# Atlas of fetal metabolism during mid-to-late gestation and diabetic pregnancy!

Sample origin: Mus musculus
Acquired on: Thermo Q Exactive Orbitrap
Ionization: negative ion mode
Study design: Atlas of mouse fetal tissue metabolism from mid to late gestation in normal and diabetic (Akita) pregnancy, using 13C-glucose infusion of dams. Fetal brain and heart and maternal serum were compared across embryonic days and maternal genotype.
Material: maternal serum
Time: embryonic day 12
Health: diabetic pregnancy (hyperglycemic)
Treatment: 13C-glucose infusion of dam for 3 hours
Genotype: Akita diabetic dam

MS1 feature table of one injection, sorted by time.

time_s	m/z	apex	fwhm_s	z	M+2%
1030	385.808	1.0e5	13	-	-
1030	72.963	1.0e5	34	-	-
1030	378.807	9.8e4	13	-	-
1030	636.620	9.0e4	14	-	-
1030	500.706	8.2e4	13	-	-
1030	362.858	7.5e4	20	-	-
1030	818.558	7.5e4	10	-	-
1030	141.953	7.3e4	17	-	-
1030	418.760	7.0e4	14	-	-
1030	780.603	6.8e4	14	-	-
1030	508.731	6.5e4	24	-	-
1030	115.015	6.5e4	20	-	-
1030	722.664	5.5e4	14	-	-
1033	430.738	5.3e5	20	-	-
1033	177.930	4.8e5	27	-	-
1033	242.894	4.7e5	24	-	-
1033	116.954	4.6e5	20	-	-
1033	256.869	4.5e5	24	-	-
1033	512.683	4.4e5	20	-	-
1033	240.856	4.2e5	20	-	-
1033	360.861	4.1e5	20	-	-
1033	538.726	3.5e5	20	-	-
1033	476.725	3.4e5	20	-	-
1033	301.827	3.2e5	20	-	-
1033	636.683	3.1e5	20	-	-
1033	498.772	2.9e5	20	-	-
1033	574.683	2.7e5	17	-	-
1033	340.812	2.6e5	17	-	-
1033	674.639	2.3e5	20	-	-
1033	514.681	2.1e5	17	-	-
1033	161.001	2.0e5	20	-	-
1033	72.975	2.0e5	27	-	-
1033	598.664	1.9e5	20	-	-
1033	392.782	1.8e5	20	-	-
1033	72.984	1.8e5	20	-	-
1033	160.941	1.8e5	24	-	-
1033	432.735	1.8e5	17	-	-
1033	638.682	1.7e5	17	-	-
1033	612.639	1.6e5	17	-	-
1033	160.955	1.6e5	20	-	-
1033	154.964	1.6e5	17	-	-
1033	174.923	1.4e5	27	-	-
1033	598.728	1.4e5	17	-	-
1033	440.767	1.4e5	20	-	-
1033	576.681	1.3e5	17	-	-
1033	296.822	1.3e5	14	-	-
1033	179.909	1.1e5	20	-	-
1033	154.920	1.1e5	20	-	-
1033	676.637	1.0e5	20	-	-
1033	500.770	1.0e5	17	-	-
1033	100.963	9.7e4	27	-	-
1033	219.881	9.2e4	20	-	-
1033	614.637	9.1e4	14	-	-
1033	182.909	9.0e4	24	-	-
1033	357.793	9.0e4	17	-	-
1033	736.640	8.8e4	14	-	-
1033	72.970	8.6e4	24	-	-
1033	116.965	8.5e4	30	-	-
1033	244.892	8.3e4	17	-	-
1033	698.619	8.1e4	17	-	-
1033	196.925	8.0e4	24	-	-
1033	394.780	8.0e4	14	-	-
1033	734.577	7.9e4	17	-	-
1033	210.880	7.5e4	14	-	-
1033	303.825	7.2e4	14	-	-
1033	738.637	6.4e4	14	-	-
1033	114.979	6.4e4	24	-	-
1033	310.837	5.7e4	14	-	-
1033	736.575	4.8e4	20	-	-
1037	116.954	3.5e5	24	-	-
1037	116.992	3.5e5	14	-	-
1037	116.942	3.0e5	17	-	-
1037	116.926	2.4e5	20	-	-
1037	160.969	2.2e5	33	-	-
1037	198.933	2.2e5	30	-	-
1037	154.934	1.7e5	27	-	-
1037	116.940	1.6e5	27	-	-
1037	232.904	1.3e5	31	-	-
1037	154.908	1.2e5	20	-	-
1037	116.976	9.2e4	27	-	-
1037	179.928	7.1e4	24	-	-
1037	302.856	7.0e4	17	-	-
1037	176.937	5.0e4	24	-	-
1037	314.850	5.0e4	21	-	-
1037	678.640	4.5e4	17	-	-
1037	134.924	3.5e4	21	-	-
1040	194.948	9.2e4	48	-	-
1043	182.969	5.5e4	38	-	-
1043	266.010	4.7e4	21	-	-
1047	182.971	8.0e4	267	-	-
1050	116.945	1.9e5	17	-	-
1050	182.991	9.6e4	87	-	-
1054	116.974	1.7e5	41	-	-
1057	125.958	1.7e4	25	-	-
1057	802.584	1.6e4	14	-	-
1057	604.671	1.5e4	14	-	-
1061	182.898	8.5e4	40	-	-
1061	664.674	2.4e4	21	-	-
1061	522.727	2.3e4	21	-	-
1061	116.927	1.9e4	14	-	-
1061	686.656	1.9e4	18	-	-
1061	566.717	1.8e4	22	-	-
1065	94.991	5.4e5	28	-	-
1065	586.699	3.4e4	25	-	-
1065	182.996	3.2e4	28	-	-
1065	380.821	2.6e4	21	-	-
1065	161.943	1.8e4	21	-	-
1065	370.803	1.7e4	14	-	-
1065	117.953	1.7e4	36	-	-
1065	626.718	1.5e4	22	-	-
1065	604.736	1.5e4	18	-	-
1065	406.822	1.5e4	33	-	-
1065	648.699	1.4e4	14	-	-
1068	183.030	6.4e4	29	-	-
1068	548.743	3.5e4	29	-	-
1068	504.754	2.6e4	25	-	-
1068	182.944	2.5e4	36	-	-
1068	570.726	2.3e4	22	-	-
1068	185.028	2.1e4	25	-	-
1068	502.758	1.8e4	18	-	-
1068	476.768	1.8e4	18	-	-
1068	526.761	1.6e4	25	-	-
1068	190.890	1.5e4	32	-	-
1068	272.837	1.5e4	32	-	-
1072	182.954	7.5e4	268	-	-
1072	298.875	4.5e4	29	-	-
1072	364.847	3.0e4	29	-	-
1072	324.855	2.5e4	26	-	-
1072	450.786	2.2e4	18	-	-
1072	488.781	2.2e4	32	-	-
1072	486.785	2.0e4	22	-	-
1072	454.786	1.5e4	14	-	-
1072	420.813	1.4e4	22	-	-
1072	488.806	1.4e4	18	-	-
1076	326.850	2.3e5	40	-	-
1076	448.788	8.4e4	32	-	-
1076	388.850	2.9e4	32	-	-
1076	306.866	1.9e4	36	-	-
1076	532.769	1.9e4	25	-	-
1076	348.870	1.9e4	176	-	-
1076	496.755	1.6e4	25	-	-
1076	354.829	1.6e4	18	-	-
1076	398.835	1.5e4	58	-	-
1076	409.929	1.5e4	36	-	-
1076	404.839	1.4e4	33	-	-
1076	266.892	1.4e4	29	-	-
1076	554.751	1.4e4	32	-	-
1076	344.861	1.4e4	36	-	-
1079	366.843	1.0e5	40	-	-
1079	182.956	7.6e4	204	-	-
1079	184.988	3.1e4	32	-	-
1079	458.802	2.4e4	51	-	-
1079	256.863	2.1e4	36	-	-
1079	308.881	2.1e4	54	-	-
1079	480.781	2.0e4	44	-	-
1079	470.808	1.7e4	83	-	-
1079	472.807	1.5e4	36	-	-
1083	216.930	8.1e4	51	-	-
1083	210.925	7.2e4	76	-	-
1083	432.814	6.7e4	36	-	-
1083	282.902	4.2e4	58	-	-
1083	250.918	3.2e4	72	-	-
1083	492.789	2.5e4	54	-	-
1083	292.874	2.5e4	94	-	-
1083	408.806	1.9e4	36	-	-
1083	205.916	1.9e4	54	-	-
1083	332.865	1.8e4	44	-	-
1083	296.855	1.8e4	36	-	-
1083	368.840	1.7e4	36	-	-
1083	192.914	1.5e4	72	-	-
1086	244.905	3.5e5	65	1	7
1086	288.895	5.8e4	72	-	-
1086	182.939	5.5e4	40	-	-
1086	240.889	3.4e4	80	-	-
1086	327.984	2.6e4	105	-	-
1086	410.832	2.0e4	36	-	-
1086	464.808	1.7e4	58	-	-
1086	514.769	1.7e4	36	-	-
1086	287.992	1.6e4	105	-	-
1090	310.876	1.7e5	69	-	-
1090	185.026	2.9e4	97	-	-
1090	174.917	2.9e4	90	-	-
1090	498.796	2.1e4	69	-	-
1090	95.004	2.0e4	101	-	-
1094	350.869	7.3e4	65	-	-
1094	270.892	7.1e4	134	-	-
1094	416.841	3.7e4	47	-	-
1094	393.955	1.7e4	87	-	-
1094	386.825	1.7e4	36	-	-
1094	552.755	1.6e4	51	-	-
1094	312.874	1.4e4	87	-	-
1097	392.833	4.4e4	119	-	-
1097	352.840	2.4e4	130	-	-
1097	280.881	2.0e4	87	-	-
1097	101.979	1.9e4	126	-	-
1097	400.866	1.5e4	140	-	-
1101	266.928	3.7e4	274	-	-
1101	536.781	2.5e4	176	-	-
1101	442.828	2.3e4	151	-	-
1101	358.846	2.3e4	87	-	-
1101	310.884	1.9e4	79	-	-
1101	382.862	1.5e4	83	-	-
1105	228.931	2.2e5	301	-	-
1105	146.964	1.9e4	119	-	-
1105	94.982	1.5e4	51	-	-
1108	188.938	3.3e5	304	-	-
1108	294.902	7.5e4	298	-	-
1108	370.851	5.3e4	222	-	-
1112	182.896	8.5e4	14	-	-
1112	171.959	2.5e4	242	-	-
1112	325.183	1.4e4	183	-	-
1115	122.966	4.1e5	307	-	-
1115	182.991	8.4e4	58	-	-
1115	334.895	4.4e4	211	-	-
1115	476.815	2.8e4	144	-	-
1115	316.891	2.7e4	295	-	-
1115	300.916	2.5e4	267	-	-
1119	116.927	8.1e4	324	-	-
1119	183.030	4.8e4	25	-	-
1119	194.905	4.6e4	264	-	-
1119	224.915	3.3e4	287	-	-
1119	320.889	2.9e4	270	-	-
1119	430.817	2.2e4	197	-	-
1119	166.050	2.0e4	108	-	-
1123	200.956	9.5e4	287	-	-
1123	342.871	2.5e4	263	-	-
1126	330.858	3.5e4	294	-	-
1126	118.007	1.4e4	350	-	-
1133	182.938	8.6e4	36	-	-
1133	184.934	2.8e4	40	-	-
1137	94.982	1.7e4	90	-	-
1137	426.853	1.5e4	239	-	-
1141	182.898	7.2e4	18	-	-
1141	183.030	5.8e4	25	-	-
1144	264.907	1.8e4	193	-	-
1148	272.921	2.8e4	290	-	-
1151	183.028	9.5e4	29	-	-
1155	312.913	3.1e4	294	-	-
1159	294.923	1.4e4	262	-	-
1162	182.946	2.4e4	33	-	-
1166	311.168	2.1e4	208	-	-
1166	94.969	2.0e4	179	-	-
1169	158.942	4.0e4	294	-	-
1173	118.950	2.8e4	294	-	-
1177	183.030	5.8e4	15	-	-
1177	460.841	2.1e4	280	-	-
1177	184.895	1.5e4	32	-	-
1180	78.957	2.3e4	329	-	-
1180	438.859	1.6e4	282	-	-
1184	234.944	5.4e4	280	-	-
1184	492.833	1.9e4	270	-	-
1191	182.988	8.2e4	72	-	-
1191	276.900	4.0e4	283	-	-
1198	154.946	4.1e4	229	-	-
1198	520.807	2.9e4	279	-	-
1202	166.956	1.2e5	307	-	-
1202	178.974	3.8e4	291	-	-
1205	184.934	3.0e4	50	-	-
1212	182.979	2.9e4	32	-	-
1212	182.943	2.2e4	104	-	-
1216	312.902	1.5e4	237	-	-
1220	254.918	3.1e5	279	-	-
1220	430.872	1.7e4	241	-	-
1223	101.059	3.2e5	57	-	-
1223	183.030	7.3e4	21	-	-
1223	194.963	3.2e4	266	-	-
1223	185.028	2.2e4	32	-	-
1223	184.895	2.2e4	29	-	-
1223	136.961	1.7e4	280	-	-
1223	415.843	1.6e4	293	-	-
1227	182.937	9.1e4	46	-	-
1227	336.867	7.9e4	287	-	-
1230	376.859	7.7e4	283	-	-
1230	315.884	3.5e4	272	-	-
1230	454.834	2.1e4	301	-	-
1230	333.895	1.7e4	268	-	-
1234	251.946	5.1e4	265	-	-
1234	260.922	2.7e4	273	-	-
1237	252.943	3.4e4	268	-	-
1241	183.027	8.0e4	17	-	-
1241	254.930	3.9e4	262	-	-
1241	355.877	2.4e4	268	-	-
1241	103.997	2.0e4	306	-	-
1244	182.998	2.3e4	46	-	-
1248	184.988	3.3e4	67	-	-
1248	337.866	1.4e4	283	-	-
1251	182.898	6.4e4	14	-	-
1251	183.030	6.0e4	14	-	-
1251	182.981	1.9e4	28	-	-
1255	194.951	2.0e5	277	-	-
1255	182.937	8.5e4	25	-	-
1255	436.824	3.0e4	289	-	-
1258	314.885	2.0e5	279	-	-
1258	154.958	9.6e4	283	-	-
1258	183.027	8.0e4	18	-	-
1258	185.026	2.6e4	46	-	-
1262	120.971	2.3e5	360	-	-
1262	176.940	3.0e4	270	-	-
1262	386.845	1.7e4	228	-	-
1269	354.877	1.4e5	283	-	-
1272	182.988	8.7e4	46	-	-
1272	198.948	3.2e4	266	-	-
1272	316.881	2.2e4	254	-	-
1276	184.931	3.0e4	70	-	-
1280	288.069	1.9e4	244	-	-
1280	377.858	1.5e4	286	-	-
1283	182.896	8.4e4	50	-	-
1283	372.913	1.9e4	229	-	-
1283	566.838	1.7e4	205	-	-
1287	294.910	7.6e4	280	-	-
1287	154.971	6.6e4	252	-	-
1287	173.969	2.3e4	266	-	-
1290	329.923	5.2e4	275	-	-
1290	352.894	2.1e4	244	-	-
1294	256.901	2.6e4	288	-	-
1294	630.776	1.4e4	236	-	-
1297	182.898	6.1e4	14	-	-
1297	330.921	3.7e4	260	-	-
1297	184.895	2.0e4	24	-	-
1301	250.947	4.7e5	272	-	-
1301	182.945	2.4e4	28	-	-
1301	416.831	2.1e4	175	-	-
1301	414.882	1.7e4	223	-	-
1301	245.976	1.5e4	326	-	-
1304	172.969	4.2e5	283	-	-
1304	332.895	9.2e4	272	-	-
1304	182.979	2.7e4	21	-	-
1304	256.915	2.3e4	276	-	-
1304	447.994	2.0e4	258	-	-
1304	121.039	1.4e4	414	-	-
1308	328.924	3.4e5	271	-	-
1308	255.918	3.4e4	279	-	-
1311	101.059	3.1e5	14	-	-
1311	292.915	3.6e4	244	-	-
1311	276.925	3.3e4	259	-	-
1311	354.902	2.1e4	257	-	-
1311	94.970	1.4e4	17	-	-
1314	182.930	6.2e4	95	-	-
1314	198.916	1.6e4	233	-	-
1314	174.966	1.5e4	273	-	-
1318	182.896	8.2e4	31	-	-
1318	232.948	4.1e4	251	-	-
1318	184.892	2.8e4	31	-	-
1318	370.892	2.7e4	233	-	-
1318	232.936	2.4e4	265	-	-
1322	160.963	3.7e4	284	-	-
1325	243.979	4.7e4	265	-	-
1325	492.858	2.2e4	190	-	-
1325	436.865	1.4e4	244	-	-
1325	195.950	1.4e4	280	-	-
1328	526.846	1.8e4	168	-	-
1332	96.959	2.0e4	273	-	-
1332	378.857	1.4e4	196	-	-
1336	176.934	6.3e4	218	-	-
1336	124.039	2.8e4	385	-	-
1339	134.984	9.7e4	287	-	-
1339	448.869	1.6e4	204	-	-
1343	105.036	1.8e4	330	-	-
1346	114.950	4.3e4	265	-	-
1349	182.946	2.6e4	27	-	-
1353	171.076	2.9e4	116	-	-
1353	112.934	2.1e4	115	-	-
1353	74.023	2.0e4	350	-	-
1356	109.039	3.4e4	90	-	-
1356	83.024	2.6e4	34	-	-
1356	136.050	2.1e4	76	-	-
1356	125.034	1.9e4	84	-	-
1360	184.966	1.8e5	311	-	-
1360	206.949	1.2e5	301	-	-
1360	162.959	7.9e4	298	-	-
1360	106.039	3.7e4	70	-	-
1360	179.055	3.0e4	353	-	-
1363	312.010	7.6e4	256	-	-
1363	290.028	7.1e4	260	-	-
1363	272.018	4.4e4	242	-	-
1363	377.981	3.2e4	79	-	-
1363	316.044	2.0e4	281	-	-
1363	547.953	1.5e4	257	-	-
1367	101.059	3.3e5	55	-	-
1367	182.930	5.8e4	51	-	-
1367	174.946	1.5e4	285	-	-
1370	406.901	1.9e5	213	1	10
1370	392.862	8.5e4	242	1	16
1370	414.843	7.3e4	271	-	-
1370	184.931	3.5e4	40	-	-
1370	498.824	2.8e4	260	-	-
1370	388.890	1.5e4	37	-	-
1373	525.971	1.9e4	195	-	-
1377	311.167	2.0e5	27	1	-
1377	325.183	1.7e5	30	1	-
1377	235.120	1.1e5	27	1	-
1377	232.923	8.9e4	44	-	-
1377	182.956	8.6e4	69	-	-
1377	182.954	8.2e4	131	-	-
1377	154.946	8.0e4	58	-	-
1377	297.152	7.9e4	27	1	-
1377	173.956	7.3e4	47	-	-
1377	134.972	6.8e4	277	-	-
1377	174.953	4.7e4	54	-	-
1377	221.153	4.5e4	27	-	-
